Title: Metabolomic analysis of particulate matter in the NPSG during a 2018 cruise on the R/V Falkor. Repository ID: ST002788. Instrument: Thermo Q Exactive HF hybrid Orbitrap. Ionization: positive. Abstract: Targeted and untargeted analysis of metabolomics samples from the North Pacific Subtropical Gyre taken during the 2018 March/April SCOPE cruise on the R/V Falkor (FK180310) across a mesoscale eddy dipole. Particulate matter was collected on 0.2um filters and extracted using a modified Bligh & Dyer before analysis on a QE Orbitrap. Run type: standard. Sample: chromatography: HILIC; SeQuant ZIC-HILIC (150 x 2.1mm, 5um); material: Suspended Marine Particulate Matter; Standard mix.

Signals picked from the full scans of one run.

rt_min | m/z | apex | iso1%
11.67 | 264.144 | 4.3e4 | -
11.71 | 418.160 | 1.5e5 | -
11.71 | 201.123 | 9.7e4 | -
11.71 | 499.952 | 7.1e4 | -
11.71 | 187.097 | 5.2e4 | -
11.71 | 355.074 | 4.7e4 | -
11.71 | 628.909 | 4.0e4 | -
11.73 | 198.040 | 2.6e5 | -
11.73 | 396.970 | 2.4e5 | -
11.73 | 336.096 | 1.3e5 | -
11.73 | 649.882 | 6.0e4 | -
11.73 | 169.122 | 5.1e4 | -
11.73 | 227.305 | 4.9e4 | -
11.73 | 97.001 | 4.3e4 | -
11.73 | 371.187 | 4.2e4 | -
11.74 | 171.959 | 4.5e4 | -
11.74 | 257.138 | 4.5e4 | -
11.74 | 244.154 | 4.2e4 | -
11.76 | 199.006 | 1.9e5 | -
11.76 | 144.066 | 5.7e4 | -
11.76 | 274.274 | 4.4e4 | -
11.77 | 162.076 | 1.1e5 | -
11.77 | 233.981 | 1.1e5 | -
11.77 | 74.531 | 6.2e4 | -
11.77 | 97.040 | 5.6e4 | -
11.77 | 253.144 | 4.4e4 | -
11.79 | 151.075 | 4.8e4 | -
11.79 | 197.154 | 4.5e4 | -
11.79 | 102.128 | 4.3e4 | -
11.80 | 150.091 | 4.5e4 | -
11.82 | 140.067 | 7.9e4 | -
11.82 | 280.002 | 5.2e4 | -
11.82 | 112.087 | 4.5e4 | -
11.82 | 277.199 | 4.5e4 | -
11.82 | 138.066 | 4.1e4 | -
11.82 | 626.909 | 4.0e4 | -
11.82 | 151.098 | 3.9e4 | -
11.83 | 454.961 | 1.1e5 | -
11.83 | 123.394 | 6.7e4 | -
11.83 | 115.059 | 6.3e4 | -
11.83 | 149.082 | 4.9e4 | -
11.83 | 647.884 | 4.9e4 | -
11.83 | 128.082 | 4.5e4 | -
11.83 | 152.047 | 4.5e4 | -
11.83 | 129.091 | 3.9e4 | -
11.85 | 308.990 | 1.5e5 | -
11.85 | 177.051 | 8.4e4 | -
11.85 | 278.047 | 7.2e4 | -
11.85 | 247.093 | 6.6e4 | -
11.85 | 123.964 | 4.9e4 | -
11.85 | 169.134 | 4.0e4 | -
11.86 | 163.075 | 3.9e4 | -
11.88 | 93.041 | 5.0e4 | -
11.88 | 90.055 | 4.7e4 | -
11.89 | 238.067 | 1.5e5 | -
11.89 | 86.072 | 5.7e4 | -
11.89 | 212.128 | 5.2e4 | -
11.91 | 88.040 | 1.0e5 | -
11.91 | 73.077 | 5.9e4 | -
11.91 | 166.086 | 5.5e4 | -
11.91 | 74.024 | 4.3e4 | -
11.91 | 264.144 | 4.0e4 | -
11.92 | 352.980 | 2.2e5 | -
11.92 | 197.041 | 1.8e5 | -
11.92 | 264.090 | 6.2e4 | -
11.92 | 269.062 | 5.6e4 | -
11.92 | 399.970 | 5.2e4 | -
11.92 | 166.083 | 4.9e4 | -
11.92 | 710.879 | 4.8e4 | -
11.92 | 482.938 | 4.4e4 | -
11.92 | 237.149 | 4.3e4 | -
11.92 | 169.050 | 4.2e4 | -
11.92 | 283.154 | 4.1e4 | -
11.94 | 276.181 | 5.3e4 | -
11.95 | 229.143 | 7.1e4 | -
11.95 | 152.107 | 4.4e4 | -
11.97 | 76.040 | 2.4e5 | -
11.97 | 239.051 | 2.0e5 | -
11.97 | 236.113 | 7.5e4 | -
11.97 | 151.123 | 5.9e4 | -
11.97 | 184.057 | 5.7e4 | -
11.97 | 149.060 | 4.4e4 | -
11.97 | 332.207 | 4.1e4 | -
11.97 | 312.016 | 4.1e4 | -
12.00 | 91.543 | 8.3e4 | -
12.00 | 60.058 | 4.6e4 | -
12.00 | 97.001 | 4.4e4 | -
12.01 | 543.942 | 6.8e4 | -
12.01 | 126.103 | 5.8e4 | -
12.01 | 116.118 | 5.3e4 | -
12.01 | 202.180 | 4.3e4 | -
12.01 | 151.075 | 4.2e4 | -
12.01 | 219.098 | 3.8e4 | -
12.03 | 83.039 | 7.3e4 | -
12.03 | 480.940 | 5.8e4 | -
12.03 | 214.071 | 4.9e4 | -
12.04 | 127.076 | 8.9e4 | -
12.04 | 101.028 | 7.6e4 | -
12.04 | 100.113 | 7.5e4 | -
12.04 | 96.056 | 5.4e4 | -
12.04 | 225.038 | 5.2e4 | -
12.06 | 112.040 | 2.6e5 | -
12.06 | 72.081 | 1.6e5 | -
12.06 | 122.024 | 9.5e4 | -
12.06 | 304.993 | 6.4e4 | -
12.06 | 241.155 | 5.4e4 | -
12.06 | 112.062 | 4.8e4 | -
12.06 | 111.067 | 4.1e4 | -
12.07 | 117.045 | 1.6e5 | -
12.07 | 298.053 | 1.5e5 | -
12.07 | 272.051 | 1.3e5 | -
12.07 | 135.055 | 1.1e5 | -
12.07 | 121.068 | 1.1e5 | -
12.07 | 312.016 | 4.8e4 | -
12.07 | 395.008 | 4.4e4 | -
12.07 | 112.087 | 4.2e4 | -
12.09 | 247.003 | 1.4e5 | -
12.09 | 107.061 | 1.1e5 | -
12.09 | 288.180 | 5.5e4 | -
12.09 | 186.160 | 5.3e4 | -
12.09 | 244.154 | 5.1e4 | -
12.09 | 135.117 | 4.5e4 | -
12.09 | 138.066 | 4.1e4 | -
12.10 | 140.034 | 1.4e5 | -
12.10 | 364.233 | 5.2e4 | -
12.10 | 167.050 | 4.1e4 | -
12.10 | 156.102 | 4.0e4 | -
12.13 | 232.082 | 1.7e5 | -
12.15 | 496.917 | 3.9e4 | -
12.18 | 247.129 | 7.1e4 | -
12.19 | 112.051 | 6.4e4 | -
12.19 | 230.139 | 5.6e4 | -
12.19 | 350.217 | 4.4e4 | -
12.19 | 226.180 | 4.3e4 | -
12.21 | 149.096 | 5.5e4 | -
12.21 | 395.008 | 4.5e4 | -
12.21 | 129.091 | 4.1e4 | -
12.21 | 122.940 | 4.1e4 | -
12.21 | 285.170 | 3.9e4 | -
12.21 | 152.107 | 3.9e4 | -
12.24 | 227.082 | 1.3e5 | -
12.24 | 263.036 | 7.8e4 | -
12.24 | 150.091 | 4.5e4 | -
12.24 | 180.102 | 4.0e4 | -
12.24 | 211.097 | 4.0e4 | -
12.25 | 233.113 | 5.1e4 | -
12.25 | 267.061 | 4.9e4 | -
12.27 | 186.055 | 6.5e4 | -
12.27 | 213.149 | 6.1e4 | -
12.27 | 81.070 | 5.1e4 | -
12.27 | 169.134 | 4.5e4 | -
12.27 | 130.933 | 4.2e4 | -
12.27 | 269.138 | 3.9e4 | -
12.28 | 223.057 | 1.7e5 | -
12.28 | 173.021 | 4.4e4 | -
12.28 | 330.965 | 3.9e4 | -
12.30 | 127.076 | 8.3e4 | -
12.30 | 177.051 | 4.7e4 | -
12.30 | 177.127 | 4.1e4 | -
12.31 | 124.004 | 9.1e4 | -
12.31 | 247.048 | 6.6e4 | -
12.31 | 74.033 | 4.3e4 | -
12.33 | 98.985 | 5.7e4 | -
12.33 | 543.942 | 5.3e4 | -
12.34 | 173.031 | 6.4e4 | -
12.34 | 187.144 | 6.3e4 | -
12.34 | 187.097 | 5.7e4 | -
12.34 | 151.098 | 4.2e4 | -
12.34 | 135.066 | 4.2e4 | -
12.36 | 241.031 | 1.1e5 | -
12.36 | 628.909 | 4.0e4 | -
12.37 | 253.143 | 4.8e4 | -
12.37 | 229.016 | 4.8e4 | -
12.37 | 172.133 | 3.9e4 | -
12.37 | 114.103 | 3.8e4 | -
12.39 | 96.056 | 4.0e4 | -
12.40 | 251.051 | 8.9e4 | -
12.40 | 186.112 | 5.5e4 | -
12.40 | 626.910 | 4.0e4 | -
12.40 | 126.078 | 3.9e4 | -
12.42 | 291.031 | 4.9e4 | -
12.42 | 97.001 | 4.2e4 | -
12.43 | 126.035 | 9.5e4 | -
12.43 | 306.191 | 5.2e4 | -
12.43 | 223.097 | 4.2e4 | -
12.43 | 115.123 | 4.0e4 | -
12.43 | 117.091 | 3.9e4 | -
12.46 | 277.139 | 5.6e4 | -
12.46 | 308.170 | 5.5e4 | -
12.46 | 399.970 | 4.7e4 | -
12.48 | 328.978 | 7.9e4 | -
12.48 | 115.059 | 6.1e4 | -
12.48 | 628.908 | 4.5e4 | -
12.49 | 112.087 | 5.6e4 | -
12.49 | 227.306 | 4.3e4 | -
12.49 | 73.077 | 3.9e4 | -
12.51 | 114.956 | 1.5e5 | -
12.51 | 132.966 | 8.6e4 | -
12.51 | 123.394 | 6.3e4 | -
12.51 | 161.013 | 5.2e4 | -
12.51 | 102.536 | 4.0e4 | -
12.51 | 197.154 | 3.9e4 | -
12.51 | 376.233 | 3.9e4 | -
12.52 | 211.038 | 6.2e4 | -
12.52 | 95.049 | 5.6e4 | -
12.52 | 649.883 | 5.2e4 | -
12.52 | 85.077 | 5.1e4 | -
12.52 | 161.096 | 4.6e4 | -
12.54 | 274.034 | 5.4e4 | -
12.54 | 191.957 | 4.6e4 | -
12.58 | 241.004 | 4.7e4 | -
12.58 | 603.893 | 4.4e4 | -
12.58 | 104.908 | 3.9e4 | -
12.60 | 227.304 | 4.3e4 | -
12.61 | 190.956 | 1.3e5 | -
12.63 | 267.977 | 4.2e4 | -
12.64 | 127.076 | 8.8e4 | -
12.64 | 232.155 | 5.2e4 | -
12.64 | 135.081 | 4.9e4 | -
12.66 | 173.993 | 1.3e5 | -
12.66 | 501.914 | 1.1e5 | -
12.66 | 503.912 | 8.7e4 | -
12.66 | 177.127 | 4.1e4 | -
12.67 | 233.915 | 2.3e5 | -
12.67 | 149.096 | 4.5e4 | -
12.67 | 74.033 | 4.0e4 | -
12.67 | 116.118 | 3.9e4 | -
12.69 | 123.113 | 4.1e4 | -
12.69 | 192.954 | 4.0e4 | -
12.70 | 351.018 | 4.8e4 | -
12.72 | 116.988 | 1.1e5 | -
12.72 | 331.962 | 4.1e4 | -
12.72 | 202.180 | 4.1e4 | -
12.72 | 135.117 | 4.1e4 | -
12.72 | 97.001 | 4.0e4 | -
12.72 | 117.091 | 3.9e4 | -
12.73 | 237.911 | 5.2e4 | -
12.73 | 647.884 | 5.2e4 | -
12.73 | 115.059 | 5.2e4 | -
12.73 | 131.070 | 5.1e4 | -
12.73 | 272.009 | 4.9e4 | -
12.73 | 271.974 | 4.5e4 | -
12.73 | 396.005 | 4.2e4 | -
12.73 | 112.040 | 4.0e4 | -
12.75 | 202.040 | 5.4e4 | -
12.75 | 271.154 | 4.0e4 | -
12.75 | 163.075 | 4.0e4 | -
12.76 | 96.045 | 4.3e4 | -
12.78 | 868.138 | 4.8e4 | -
12.78 | 227.307 | 4.4e4 | -
12.78 | 74.033 | 4.2e4 | -
12.78 | 75.100 | 4.1e4 | -
12.79 | 367.094 | 1.9e5 | -
12.79 | 95.546 | 1.2e5 | -
12.79 | 282.101 | 6.1e4 | -
12.79 | 327.001 | 5.4e4 | -
12.81 | 186.160 | 4.0e4 | -
12.82 | 712.879 | 4.9e4 | -
12.82 | 626.910 | 4.8e4 | -
12.84 | 99.532 | 5.0e4 | -
12.84 | 152.047 | 4.5e4 | -
12.85 | 60.058 | 5.1e4 | -
12.85 | 73.077 | 4.9e4 | -
12.87 | 410.971 | 5.1e4 | -
12.87 | 227.303 | 4.5e4 | -
12.87 | 267.159 | 3.9e4 | -
12.88 | 123.007 | 7.4e4 | -
12.88 | 140.997 | 6.7e4 | -
12.90 | 312.017 | 5.3e4 | -
12.90 | 130.933 | 4.7e4 | -
12.90 | 256.263 | 4.4e4 | -
12.91 | 128.071 | 4.1e4 | -
12.93 | 192.138 | 4.0e4 | -
12.94 | 85.077 | 5.0e4 | -
12.94 | 104.908 | 3.9e4 | -
12.96 | 289.984 | 7.2e4 | -
12.96 | 174.113 | 6.9e4 | -
12.96 | 120.033 | 6.0e4 | -
12.96 | 280.002 | 5.2e4 | -
12.99 | 60.058 | 5.3e4 | -
13.00 | 74.033 | 5.1e4 | -
13.00 | 223.097 | 4.5e4 | -
13.00 | 396.037 | 4.2e4 | -
13.02 | 183.032 | 1.0e5 | -
13.02 | 336.326 | 5.0e4 | -
13.03 | 237.987 | 2.2e5 | -
13.03 | 98.072 | 1.6e5 | -
13.03 | 166.083 | 4.9e4 | -
13.03 | 198.040 | 4.0e4 | -
13.05 | 193.046 | 7.2e4 | -
13.05 | 239.051 | 5.5e4 | -
13.05 | 201.021 | 5.4e4 | -
13.05 | 170.089 | 4.0e4 | -
13.06 | 324.033 | 7.8e4 | -
13.06 | 198.025 | 7.8e4 | -
13.08 | 83.018 | 1.1e5 | -
13.08 | 264.144 | 5.2e4 | -
13.08 | 167.154 | 5.0e4 | -
13.08 | 243.027 | 4.1e4 | -
13.08 | 316.995 | 3.9e4 | -
13.08 | 218.139 | 3.9e4 | -
13.09 | 109.029 | 8.1e4 | -
13.09 | 285.975 | 5.0e4 | -
13.11 | 225.038 | 6.3e4 | -
13.11 | 158.154 | 5.0e4 | -
13.11 | 169.134 | 4.2e4 | -
13.12 | 169.050 | 4.5e4 | -
13.12 | 198.996 | 4.1e4 | -
13.15 | 199.993 | 4.7e4 | -
13.17 | 227.305 | 4.5e4 | -
13.20 | 85.077 | 4.9e4 | -
13.21 | 115.557 | 8.6e4 | -
13.21 | 234.001 | 4.6e4 | -
13.21 | 152.128 | 4.4e4 | -
13.21 | 164.128 | 4.3e4 | -
13.23 | 112.062 | 5.1e4 | -
13.23 | 272.010 | 4.3e4 | -
13.24 | 72.081 | 1.5e5 | -
13.24 | 60.058 | 3.9e4 | -
13.27 | 484.117 | 1.2e5 | -
13.27 | 274.274 | 5.0e4 | -
13.27 | 112.087 | 4.6e4 | -
13.27 | 169.050 | 4.5e4 | -
13.29 | 171.005 | 5.6e4 | -
13.29 | 186.112 | 4.5e4 | -
13.29 | 97.001 | 4.1e4 | -
13.29 | 241.004 | 3.9e4 | -
13.30 | 98.985 | 9.3e4 | -
13.30 | 96.056 | 5.0e4 | -
13.30 | 289.000 | 3.9e4 | -
13.32 | 354.126 | 1.2e5 | -
13.32 | 399.970 | 5.0e4 | -
13.32 | 144.031 | 4.1e4 | -
13.33 | 218.003 | 7.2e4 | -
13.33 | 257.138 | 5.4e4 | -
13.33 | 104.908 | 4.3e4 | -
13.33 | 101.108 | 4.0e4 | -
13.33 | 269.138 | 3.9e4 | -
13.33 | 180.102 | 3.9e4 | -
13.35 | 157.980 | 1.4e5 | -
13.35 | 176.026 | 1.1e5 | -
13.35 | 441.111 | 8.0e4 | -
13.35 | 123.007 | 7.8e4 | -
13.35 | 226.034 | 6.9e4 | -
13.35 | 184.057 | 5.5e4 | -
13.35 | 241.155 | 5.2e4 | -
13.35 | 151.123 | 4.6e4 | -
13.35 | 60.058 | 4.3e4 | -
13.35 | 163.075 | 4.1e4 | -
13.36 | 330.965 | 4.9e4 | -
13.36 | 161.096 | 4.4e4 | -
13.36 | 126.078 | 4.3e4 | -
13.36 | 139.087 | 4.1e4 | -
13.38 | 74.033 | 6.2e4 | -
13.38 | 115.059 | 5.5e4 | -
13.38 | 119.036 | 5.3e4 | -
13.39 | 271.154 | 4.8e4 | -
13.39 | 93.041 | 4.1e4 | -
13.41 | 403.135 | 1.0e5 | -
13.41 | 276.181 | 4.0e4 | -
13.41 | 256.263 | 4.0e4 | -
13.42 | 225.038 | 5.3e4 | -
13.42 | 255.123 | 4.8e4 | -
13.42 | 60.058 | 4.7e4 | -
13.44 | 183.032 | 1.1e5 | -
13.44 | 201.021 | 4.6e4 | -
13.44 | 156.102 | 4.2e4 | -
13.44 | 149.060 | 4.2e4 | -
13.44 | 227.024 | 4.1e4 | -
13.44 | 395.008 | 3.9e4 | -
13.45 | 177.026 | 4.3e4 | -
13.50 | 163.075 | 4.9e4 | -
13.50 | 131.070 | 4.6e4 | -
13.50 | 272.010 | 4.3e4 | -
13.50 | 128.071 | 4.0e4 | -
13.50 | 648.885 | 3.9e4 | -
13.51 | 161.013 | 4.5e4 | -
13.53 | 427.095 | 1.1e5 | -
13.53 | 171.959 | 5.3e4 | -
13.53 | 289.000 | 4.6e4 | -
13.54 | 111.092 | 2.7e5 | -
13.54 | 367.094 | 2.4e5 | -
13.54 | 411.989 | 2.0e5 | -
13.54 | 232.155 | 9.8e4 | -
13.54 | 140.082 | 8.0e4 | -
13.54 | 413.987 | 7.4e4 | -
13.54 | 112.087 | 7.2e4 | -
13.54 | 280.999 | 6.4e4 | -
13.54 | 167.093 | 6.1e4 | -
13.54 | 222.057 | 5.8e4 | -
13.54 | 96.081 | 5.8e4 | -
13.54 | 128.082 | 5.3e4 | -
13.54 | 127.098 | 5.2e4 | -
13.54 | 151.098 | 5.1e4 | -
13.54 | 218.139 | 4.9e4 | -
13.54 | 84.045 | 4.5e4 | -
13.54 | 149.096 | 4.2e4 | -
13.54 | 138.103 | 4.0e4 | -
13.54 | 202.180 | 3.9e4 | -
13.56 | 136.087 | 4.9e4 | -
